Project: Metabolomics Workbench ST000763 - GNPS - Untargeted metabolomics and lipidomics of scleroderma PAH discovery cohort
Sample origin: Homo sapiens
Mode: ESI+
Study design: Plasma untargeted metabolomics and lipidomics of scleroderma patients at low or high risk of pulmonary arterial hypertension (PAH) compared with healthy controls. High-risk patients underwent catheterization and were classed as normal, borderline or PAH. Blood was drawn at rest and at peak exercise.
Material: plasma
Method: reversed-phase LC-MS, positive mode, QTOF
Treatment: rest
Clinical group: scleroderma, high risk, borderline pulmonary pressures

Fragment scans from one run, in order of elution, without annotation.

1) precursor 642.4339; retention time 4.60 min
119.085 = 79
385.299 = 87
456.132 = 58
487.344 = 72
505.343 = 84
512.198 = 48
513.195 = 110
568.257 = 45
569.256 = 105
569.280 = 46
621.301 = 51
625.323 = 999
625.405 = 418
642.433 = 205

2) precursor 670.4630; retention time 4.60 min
105.067 = 36
119.085 = 116
385.295 = 279
505.359 = 240
569.257 = 170
625.304 = 432
625.317 = 133
625.330 = 89
625.410 = 800
629.308 = 624
629.325 = 268
653.274 = 182
653.468 = 182
670.472 = 999

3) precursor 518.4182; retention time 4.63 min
100.113 = 427
417.143 = 72
518.422 = 999

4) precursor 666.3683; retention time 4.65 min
509.184 = 119
565.247 = 85
621.309 = 999
666.367 = 883

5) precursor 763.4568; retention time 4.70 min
143.118 = 67
143.154 = 999
703.298 = 153
763.454 = 526

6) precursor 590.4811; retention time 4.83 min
100.114 = 999
166.055 = 214
181.022 = 298
357.287 = 157
357.300 = 210
365.886 = 212
491.213 = 184
491.400 = 983
555.457 = 392
573.477 = 597

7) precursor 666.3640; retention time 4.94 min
433.147 = 35
509.185 = 116
565.249 = 74
621.307 = 778
666.367 = 999

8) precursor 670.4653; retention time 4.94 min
100.117 = 15
105.069 = 56
119.088 = 30
385.293 = 123
519.345 = 23
519.385 = 69
625.414 = 229
653.424 = 221
670.470 = 999

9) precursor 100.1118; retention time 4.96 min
53.042 = 41
55.058 = 999
83.088 = 733
100.115 = 623

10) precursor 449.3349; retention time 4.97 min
59.063 = 767
350.336 = 172
449.338 = 999

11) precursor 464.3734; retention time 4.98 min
59.064 = 59
74.099 = 466
79.056 = 52
84.082 = 35
167.076 = 25
419.321 = 198
419.330 = 79
447.135 = 163
464.378 = 999

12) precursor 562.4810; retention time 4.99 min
83.087 = 41
88.115 = 39
100.114 = 534
480.420 = 36
502.345 = 50
562.482 = 999

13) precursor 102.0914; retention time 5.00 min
58.068 = 117
60.048 = 999
60.083 = 175
74.099 = 81
102.093 = 909

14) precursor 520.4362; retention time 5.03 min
88.078 = 376
88.112 = 613
89.060 = 28
100.111 = 292
133.081 = 34
386.299 = 57
502.365 = 196
503.316 = 131
520.437 = 999

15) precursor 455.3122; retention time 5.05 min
175.018 = 21
177.125 = 83
340.238 = 29
414.262 = 95
414.295 = 126
455.307 = 999

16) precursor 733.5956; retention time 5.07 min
184.073 = 307
675.542 = 999
733.592 = 168

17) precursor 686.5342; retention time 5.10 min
184.073 = 306
492.486 = 55
514.454 = 148
638.445 = 383
638.467 = 78
673.393 = 64
675.538 = 999
686.528 = 483

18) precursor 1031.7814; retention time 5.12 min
215.135 = 37
492.483 = 70
694.523 = 17
697.520 = 83
697.532 = 33
698.524 = 105
1031.783 = 999

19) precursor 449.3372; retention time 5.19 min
59.063 = 886
301.144 = 50
350.342 = 107
366.182 = 165
419.238 = 999

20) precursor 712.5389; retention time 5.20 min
184.073 = 536
500.474 = 43
518.499 = 47
540.457 = 78
540.474 = 270
664.467 = 281
695.506 = 43
701.560 = 999
702.568 = 43
712.534 = 930

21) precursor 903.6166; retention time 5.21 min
100.111 = 17
324.120 = 56
376.157 = 20
380.186 = 62
394.165 = 69
444.220 = 22
450.218 = 126
580.342 = 25
626.518 = 39
668.386 = 47
701.570 = 21
720.526 = 35
720.558 = 23
739.515 = 21
883.529 = 31
886.546 = 54
886.568 = 66
903.605 = 999

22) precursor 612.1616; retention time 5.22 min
207.032 = 182
223.068 = 184
266.999 = 109
281.052 = 842
297.084 = 817
299.057 = 103
355.070 = 999
595.132 = 181
612.159 = 197

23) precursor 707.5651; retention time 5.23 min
494.491 = 47
500.484 = 14
518.507 = 24
524.501 = 174
648.494 = 329
707.564 = 999

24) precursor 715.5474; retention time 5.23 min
86.094 = 42
184.074 = 237
518.486 = 412
524.492 = 104
540.478 = 999
616.167 = 898
648.483 = 519
648.512 = 115
664.457 = 291
707.545 = 842
707.568 = 593
707.594 = 601

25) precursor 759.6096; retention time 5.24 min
184.073 = 263
701.558 = 999
759.602 = 202

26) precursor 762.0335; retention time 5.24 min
184.074 = 312
185.074 = 62
444.222 = 81
540.464 = 71
541.467 = 82
651.421 = 57
664.472 = 253
665.476 = 59
701.556 = 231
701.578 = 77
702.498 = 68
702.575 = 95
703.566 = 999
723.541 = 658
724.552 = 266
732.010 = 91
732.030 = 235
762.038 = 777

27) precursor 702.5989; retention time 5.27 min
184.073 = 999
185.076 = 276
684.551 = 57

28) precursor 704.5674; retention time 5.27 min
184.073 = 261
185.075 = 102
186.077 = 75
187.079 = 11
686.562 = 11
704.564 = 999

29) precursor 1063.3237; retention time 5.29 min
184.071 = 135
540.489 = 62
664.452 = 176
665.471 = 70
673.359 = 89
700.546 = 90
701.559 = 775
702.529 = 40
702.552 = 218
702.576 = 122
723.537 = 700
724.537 = 474
725.561 = 61
726.529 = 82
1063.314 = 999

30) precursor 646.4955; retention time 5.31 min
100.113 = 999
413.325 = 500
529.389 = 100
547.398 = 169
547.410 = 186

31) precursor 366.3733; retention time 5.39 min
69.069 = 44
83.089 = 80
88.114 = 579
97.064 = 52
100.114 = 203
137.035 = 62
138.030 = 41
149.135 = 65
201.049 = 150
223.110 = 233
279.092 = 999
283.136 = 59
349.296 = 198
366.376 = 332

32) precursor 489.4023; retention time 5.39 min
59.064 = 121
117.076 = 34
143.154 = 150
489.402 = 999

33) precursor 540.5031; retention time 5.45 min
59.063 = 999
100.110 = 275
185.156 = 116
264.270 = 324
327.207 = 618
441.372 = 120
464.452 = 368
505.452 = 192

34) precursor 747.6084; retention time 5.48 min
184.073 = 468
689.559 = 999
747.602 = 765

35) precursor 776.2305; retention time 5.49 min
184.072 = 90
266.997 = 84
281.054 = 162
297.080 = 86
341.016 = 122
355.071 = 370
371.105 = 325
429.091 = 148
445.123 = 203
503.108 = 203
519.145 = 60
616.176 = 52
617.190 = 63
717.452 = 60
741.184 = 73
741.222 = 48
745.021 = 74
776.231 = 999

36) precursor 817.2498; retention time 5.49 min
59.064 = 111
179.105 = 47
184.071 = 34
219.171 = 92
234.199 = 36
614.202 = 18
632.321 = 27
668.433 = 18
711.549 = 38
730.528 = 19
758.583 = 84
759.575 = 65
786.027 = 69
787.019 = 79
799.545 = 30
800.503 = 60
800.524 = 138
817.257 = 999

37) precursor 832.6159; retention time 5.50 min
184.073 = 183
647.456 = 70
687.474 = 48
774.562 = 999

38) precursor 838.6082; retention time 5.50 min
184.072 = 118
753.523 = 90
780.550 = 999
838.601 = 213

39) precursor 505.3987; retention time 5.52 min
59.063 = 550
133.066 = 36
371.314 = 120
505.398 = 999

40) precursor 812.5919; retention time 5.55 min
184.072 = 253
627.515 = 99
627.539 = 70
752.511 = 143
754.531 = 999
812.600 = 368

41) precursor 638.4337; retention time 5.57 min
88.076 = 103
88.114 = 449
279.115 = 49
335.171 = 50
439.206 = 54
495.265 = 48
509.186 = 308
551.327 = 93
565.232 = 78
565.254 = 146
621.308 = 999

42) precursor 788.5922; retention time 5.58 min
184.072 = 172
701.566 = 48
730.533 = 999

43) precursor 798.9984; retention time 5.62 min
184.062 = 133
184.073 = 999
391.278 = 134

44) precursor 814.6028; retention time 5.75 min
184.073 = 138
756.553 = 999
814.602 = 184

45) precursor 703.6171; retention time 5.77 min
86.098 = 46
125.000 = 112
184.073 = 999
184.962 = 40
685.563 = 173
701.328 = 56

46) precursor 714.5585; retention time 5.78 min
184.073 = 445
542.491 = 316
573.482 = 64
666.480 = 480
703.573 = 999
714.555 = 450

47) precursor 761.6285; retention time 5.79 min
184.074 = 260
703.574 = 999
761.626 = 167

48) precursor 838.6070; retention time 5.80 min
184.074 = 118
780.552 = 999
838.605 = 175

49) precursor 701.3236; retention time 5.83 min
125.002 = 74
184.073 = 999
549.392 = 58
683.566 = 326

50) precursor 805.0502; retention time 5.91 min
146.982 = 98
184.073 = 87
465.233 = 47
599.502 = 219
621.484 = 999
622.482 = 92
745.474 = 942
746.480 = 172
805.040 = 83

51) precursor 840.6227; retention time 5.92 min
184.074 = 186
782.567 = 999

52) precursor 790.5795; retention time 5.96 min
184.074 = 786
369.351 = 400
404.389 = 149
605.539 = 65
607.466 = 120
627.533 = 103
628.533 = 91
649.529 = 92
731.465 = 111
732.552 = 999
751.570 = 145
752.576 = 106
763.452 = 41

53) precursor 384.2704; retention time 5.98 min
69.076 = 11
86.096 = 48
118.922 = 135
136.931 = 30
162.947 = 253
222.025 = 78
244.150 = 20
262.255 = 105
369.268 = 100
375.265 = 214
384.275 = 999

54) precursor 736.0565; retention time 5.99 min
184.073 = 364
185.080 = 216
186.080 = 198
187.086 = 33
503.506 = 47
522.511 = 48
522.525 = 92
528.514 = 160
546.526 = 114
552.528 = 388
552.562 = 16
556.512 = 49
676.520 = 143
676.538 = 160
677.509 = 54
706.025 = 18
732.569 = 310
736.059 = 999

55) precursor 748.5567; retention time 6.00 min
104.110 = 8
184.073 = 127
186.087 = 11
308.285 = 10
386.271 = 41
387.279 = 11
528.501 = 25
546.520 = 52
546.556 = 10
607.497 = 10
607.538 = 37
649.396 = 28
690.539 = 44
719.019 = 22
748.565 = 999

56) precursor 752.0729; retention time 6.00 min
568.510 = 876
692.499 = 999
693.504 = 134

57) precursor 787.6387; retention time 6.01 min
184.074 = 416
185.076 = 46
708.482 = 45
727.578 = 142
728.472 = 62
729.592 = 999

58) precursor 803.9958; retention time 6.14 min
146.984 = 55
184.074 = 492
313.278 = 50
599.505 = 74
621.484 = 999
745.474 = 638
758.558 = 329
758.582 = 63
782.566 = 602
783.547 = 40
783.578 = 275
784.577 = 43

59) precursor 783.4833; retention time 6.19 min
125.001 = 53
184.074 = 999
185.077 = 286
781.070 = 56

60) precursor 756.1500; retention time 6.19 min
184.073 = 999
185.074 = 126

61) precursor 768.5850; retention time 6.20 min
184.073 = 261
185.075 = 26
625.513 = 19
627.517 = 31
758.571 = 141
759.571 = 247
760.577 = 246
761.577 = 91
768.584 = 999

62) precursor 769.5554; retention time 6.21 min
184.073 = 326
597.487 = 149
721.479 = 186
758.570 = 999
759.572 = 144

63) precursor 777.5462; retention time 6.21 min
184.076 = 15
478.329 = 119
490.297 = 15
502.265 = 15
502.329 = 178
503.336 = 19
575.504 = 74
605.172 = 20
649.427 = 60
664.259 = 13
737.436 = 36
758.555 = 11
759.567 = 9
761.426 = 11
777.543 = 999

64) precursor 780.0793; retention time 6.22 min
146.982 = 76
184.074 = 499
185.075 = 61
575.495 = 148
597.484 = 774
721.481 = 999
758.566 = 603
759.573 = 849
760.575 = 405

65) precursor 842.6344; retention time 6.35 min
184.074 = 144
784.586 = 999
842.633 = 393

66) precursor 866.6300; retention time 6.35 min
184.074 = 133
808.584 = 999
866.641 = 311

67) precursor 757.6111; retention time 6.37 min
184.074 = 999
185.075 = 84
579.545 = 41

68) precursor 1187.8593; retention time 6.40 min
184.073 = 69
623.505 = 49
747.489 = 114
772.593 = 46
784.581 = 814
785.586 = 459
806.568 = 999
807.569 = 504
1187.857 = 731

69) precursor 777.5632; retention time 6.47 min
184.073 = 85
186.078 = 20
478.319 = 33
528.329 = 17
530.512 = 23
601.520 = 46
605.487 = 14
608.508 = 65
636.546 = 16
649.446 = 54
710.490 = 35
719.579 = 94
729.470 = 83
748.036 = 14
766.523 = 16
766.575 = 228
767.570 = 47
777.570 = 999

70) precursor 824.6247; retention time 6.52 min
184.073 = 286
766.574 = 999

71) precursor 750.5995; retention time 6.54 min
184.074 = 227
363.287 = 58
364.261 = 204
365.264 = 270
366.269 = 121
385.275 = 327
386.278 = 633
387.281 = 493
609.522 = 999
732.522 = 52

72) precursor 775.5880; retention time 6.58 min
184.074 = 107
385.273 = 818
386.278 = 999
390.276 = 510
391.280 = 436
508.283 = 46
509.284 = 70
634.528 = 511
757.534 = 67
760.587 = 62
768.592 = 83

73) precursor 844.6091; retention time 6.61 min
184.074 = 206
744.590 = 31
760.585 = 66
761.587 = 495
844.618 = 999

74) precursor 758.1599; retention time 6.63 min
184.074 = 999
